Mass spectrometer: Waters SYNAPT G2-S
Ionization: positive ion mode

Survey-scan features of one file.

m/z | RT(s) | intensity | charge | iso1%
216.121 | 804 | 5.6e2 | - | -
901.465 | 806 | 2.4e3 | - | -
126.096 | 806 | 2.2e3 | - | -
355.287 | 806 | 1.8e3 | - | -
327.232 | 806 | 1.4e3 | - | -
918.441 | 806 | 1.0e3 | - | -
371.261 | 806 | 8.5e2 | - | -
568.496 | 806 | 6.4e2 | - | -
583.490 | 806 | 4.9e2 | - | -
109.069 | 809 | 1.7e3 | - | -
663.479 | 809 | 1.5e3 | - | -
164.113 | 809 | 7.4e2 | - | -
297.218 | 809 | 6.5e2 | - | -
123.060 | 809 | 6.1e2 | - | -
100.503 | 809 | 4.9e2 | - | -
120.049 | 811 | 7.1e2 | - | -
524.467 | 811 | 7.0e2 | - | -
208.153 | 811 | 5.6e2 | - | -
748.586 | 811 | 4.8e2 | - | -
419.380 | 813 | 9.1e2 | - | -
284.294 | 813 | 6.9e2 | - | -
167.088 | 813 | 5.9e2 | - | -
256.262 | 815 | 1.7e3 | - | -
139.092 | 815 | 1.1e3 | - | -
204.121 | 815 | 1.1e3 | - | -
231.134 | 815 | 6.7e2 | - | -
373.319 | 815 | 5.6e2 | - | -
233.149 | 815 | 5.3e2 | - | -
340.325 | 817 | 1.1e3 | - | -
97.069 | 817 | 9.1e2 | - | -
442.311 | 817 | 7.8e2 | - | -
193.140 | 817 | 5.8e2 | - | -
163.093 | 819 | 2.9e3 | - | -
840.677 | 819 | 2.4e3 | 1 | 48
165.109 | 819 | 2.0e3 | - | -
202.105 | 819 | 9.7e2 | - | -
670.586 | 819 | 5.7e2 | - | -
146.975 | 819 | 5.4e2 | - | -
270.279 | 823 | 8.5e3 | - | -
457.282 | 823 | 2.0e3 | - | -
137.076 | 823 | 1.8e3 | - | -
282.280 | 823 | 1.6e3 | - | -
148.081 | 823 | 1.4e3 | - | -
241.118 | 823 | 5.6e2 | - | -
245.150 | 823 | 4.9e2 | - | -
178.104 | 824 | 1.6e3 | - | -
161.077 | 824 | 1.4e3 | - | -
691.522 | 824 | 9.8e2 | - | -
140.076 | 824 | 8.2e2 | - | -
536.182 | 824 | 7.8e2 | - | -
677.466 | 824 | 7.5e2 | - | -
230.138 | 824 | 4.9e2 | - | -
550.645 | 826 | 6.4e3 | 1 | 50
640.609 | 826 | 2.5e3 | 1 | 41
175.093 | 826 | 2.3e3 | - | -
190.105 | 826 | 2.0e3 | - | -
217.116 | 826 | 9.1e2 | - | -
733.567 | 826 | 7.9e2 | 1 | 44
181.140 | 826 | 6.9e2 | - | -
788.644 | 826 | 6.8e2 | - | -
196.153 | 826 | 5.4e2 | - | -
176.113 | 826 | 4.9e2 | - | -
203.101 | 826 | 4.9e2 | - | -
124.081 | 828 | 4.7e3 | 1 | 10
110.065 | 828 | 4.4e3 | - | -
122.065 | 828 | 3.1e3 | - | -
610.598 | 828 | 2.0e3 | 1 | 34
134.065 | 828 | 1.9e3 | - | -
206.137 | 828 | 8.0e2 | - | -
932.805 | 828 | 6.8e2 | - | -
107.054 | 828 | 6.3e2 | - | -
85.069 | 828 | 5.7e2 | - | -
96.049 | 828 | 5.4e2 | - | -
681.604 | 828 | 5.3e2 | - | -
108.049 | 828 | 5.1e2 | - | -
249.181 | 828 | 4.9e2 | - | -
136.081 | 830 | 2.6e3 | 1 | 16
229.117 | 830 | 8.4e2 | - | -
113.064 | 830 | 7.8e2 | - | -
164.089 | 830 | 7.3e2 | - | -
171.145 | 830 | 6.7e2 | - | -
176.100 | 830 | 6.3e2 | - | -
191.109 | 830 | 6.2e2 | - | -
152.096 | 830 | 5.8e2 | - | -
159.062 | 830 | 5.7e2 | - | -
83.053 | 830 | 5.6e2 | - | -
179.088 | 830 | 5.4e2 | - | -
413.274 | 832 | 5.4e3 | 1 | 29
429.249 | 832 | 3.7e3 | 1 | 32
192.121 | 832 | 2.1e3 | - | -
123.086 | 832 | 8.2e2 | - | -
551.519 | 832 | 7.1e2 | - | -
931.808 | 832 | 5.9e2 | - | -
149.077 | 836 | 3.0e3 | - | -
138.097 | 836 | 2.0e3 | - | -
409.279 | 836 | 2.0e3 | - | -
149.018 | 836 | 1.1e3 | - | -
189.109 | 836 | 8.6e2 | - | -
125.101 | 836 | 7.3e2 | - | -
215.101 | 836 | 6.2e2 | - | -
419.323 | 836 | 6.0e2 | - | -
231.132 | 836 | 5.4e2 | - | -
241.068 | 836 | 5.0e2 | - | -
393.304 | 838 | 6.2e3 | 1 | 25
174.085 | 838 | 1.5e3 | - | -
179.125 | 838 | 1.3e3 | - | -
147.061 | 838 | 8.6e2 | - | -
218.137 | 838 | 7.3e2 | - | -
121.070 | 838 | 7.1e2 | - | -
313.276 | 838 | 6.8e2 | - | -
165.072 | 838 | 5.3e2 | - | -
614.472 | 838 | 4.9e2 | - | -
441.330 | 840 | 1.2e3 | - | -
325.274 | 840 | 1.1e3 | - | -
111.072 | 840 | 1.1e3 | - | -
182.186 | 840 | 9.7e2 | - | -
191.125 | 840 | 6.1e2 | - | -
703.572 | 840 | 5.2e2 | - | -
151.092 | 842 | 3.7e3 | - | -
931.800 | 842 | 8.8e2 | - | -
135.061 | 842 | 8.3e2 | - | -
219.133 | 842 | 7.4e2 | - | -
236.165 | 842 | 7.3e2 | - | -
285.095 | 842 | 6.8e2 | - | -
132.050 | 842 | 5.9e2 | - | -
796.648 | 844 | 3.8e3 | 1 | 49
112.080 | 844 | 3.4e3 | - | -
95.054 | 844 | 9.1e2 | - | -
192.155 | 844 | 8.7e2 | - | -
696.675 | 844 | 7.7e2 | 1 | 69
457.302 | 844 | 7.3e2 | - | -
675.541 | 844 | 6.7e2 | - | -
152.077 | 844 | 5.3e2 | - | -
125.065 | 844 | 5.1e2 | - | -
68.042 | 844 | 5.1e2 | - | -
722.579 | 846 | 6.4e2 | 2 | 114
125.076 | 849 | 9.5e2 | - | -
169.140 | 849 | 6.8e2 | - | -
668.518 | 849 | 6.6e2 | - | -
326.218 | 849 | 6.1e2 | - | -
137.101 | 849 | 5.2e2 | - | -
620.530 | 849 | 5.0e2 | - | -
666.663 | 851 | 1.7e3 | 1 | 33
761.602 | 851 | 8.9e2 | - | -
70.058 | 851 | 7.5e2 | - | -
537.502 | 851 | 6.8e2 | - | -
469.364 | 851 | 5.5e2 | - | -
703.529 | 851 | 5.1e2 | - | -
119.055 | 851 | 4.8e2 | - | -
635.509 | 853 | 9.1e2 | 2 | 93
575.120 | 853 | 6.0e2 | - | -
125.102 | 853 | 5.8e2 | - | -
458.285 | 853 | 5.7e2 | - | -
584.490 | 855 | 9.3e2 | - | -
693.553 | 855 | 7.4e2 | - | -
823.349 | 855 | 6.1e2 | 1 | 59
228.266 | 855 | 5.5e2 | - | -
719.551 | 857 | 1.8e3 | 1 | 52
691.517 | 857 | 1.8e3 | - | -
565.331 | 857 | 8.6e2 | - | -
703.574 | 857 | 5.0e2 | 1 | 45
706.534 | 858 | 1.0e3 | 1 | 41
666.667 | 858 | 9.8e2 | 1 | 59
733.568 | 858 | 8.8e2 | 1 | 56
435.377 | 858 | 6.8e2 | - | -
663.485 | 858 | 6.8e2 | - | -
731.551 | 858 | 5.9e2 | 1 | 53
214.249 | 858 | 5.9e2 | - | -
613.078 | 858 | 5.3e2 | - | -
603.543 | 858 | 4.9e2 | - | -
391.348 | 862 | 1.3e3 | - | -
677.499 | 862 | 1.1e3 | 1 | 37
385.276 | 862 | 1.0e3 | - | -
413.331 | 862 | 9.1e2 | - | -
840.325 | 862 | 6.6e2 | 1 | 82
216.834 | 862 | 5.5e2 | - | -
522.611 | 864 | 2.7e3 | 1 | 42
505.197 | 864 | 1.6e3 | 1 | 35
692.521 | 864 | 7.7e2 | - | -
242.923 | 864 | 6.4e2 | - | -
473.314 | 864 | 5.3e2 | - | -
762.600 | 864 | 5.0e2 | - | -
233.073 | 864 | 4.9e2 | - | -
705.534 | 866 | 1.7e3 | 1 | 49
747.581 | 866 | 8.3e2 | - | -
258.898 | 866 | 7.5e2 | - | -
785.311 | 866 | 5.5e2 | - | -
694.056 | 866 | 5.5e2 | - | -
378.906 | 866 | 4.9e2 | - | -
355.075 | 866 | 4.8e2 | - | -
351.103 | 866 | 4.8e2 | - | -
752.618 | 867 | 3.0e3 | 1 | 51
839.324 | 867 | 1.7e3 | - | -
947.775 | 867 | 1.3e3 | 1 | 66
122.918 | 867 | 7.4e2 | - | -
194.114 | 867 | 5.9e2 | - | -
158.092 | 867 | 4.8e2 | - | -
301.077 | 868 | 7.4e2 | - | -
621.398 | 869 | 7.5e2 | - | -
789.629 | 869 | 6.0e2 | - | -
